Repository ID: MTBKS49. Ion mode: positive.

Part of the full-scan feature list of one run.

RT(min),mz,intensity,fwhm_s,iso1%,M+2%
1.95,670.061,8.3e1,2,40,54
1.95,509.208,8.1e1,2,-,-
1.95,669.076,5.2e1,5,-,-
1.95,667.072,4.9e1,3,-,-
1.96,583.174,2.4e2,3,-,-
1.96,505.994,1.9e2,3,20,-
1.96,425.027,1.5e2,3,32,-
1.96,291.178,7.0e1,3,-,-
1.97,639.086,5.3e1,6,-,-
1.97,164.076,4.9e1,5,-,-
1.98,133.107,1.7e2,10,-,-
1.98,147.050,1.5e2,5,-,-
2.00,152.059,8.1e1,6,-,-
2.00,284.101,7.5e1,5,-,-
2.00,778.315,5.3e1,6,-,-
2.02,137.061,4.6e1,8,-,-
2.04,140.036,1.7e2,5,-,-
2.05,703.136,5.3e1,4,-,-
2.06,154.969,7.6e1,17,-,-
2.06,149.934,4.9e1,6,-,-
2.06,101.967,9.8e1,39,-,-
2.06,139.991,6.0e1,18,-,-
2.06,400.151,5.7e1,5,-,-
2.07,116.956,4.8e1,8,-,-
2.08,460.236,6.1e1,4,-,-
2.09,114.960,7.8e1,25,-,-
2.09,186.958,5.5e1,4,-,-
2.09,149.939,5.3e1,4,-,-
2.10,182.964,6.2e1,40,-,-
2.11,195.071,6.1e1,6,-,-
2.11,297.084,5.8e1,12,-,-
2.11,281.059,4.6e1,6,-,-
2.11,262.973,4.6e1,7,-,-
2.11,229.156,1.0e2,6,-,-
2.11,314.182,4.9e1,6,-,-
2.12,460.228,6.0e1,4,-,-
2.15,377.933,9.0e1,4,-,-
2.16,286.940,1.2e2,5,-,-
2.16,247.933,1.1e2,4,-,-
2.16,197.932,1.1e2,6,-,-
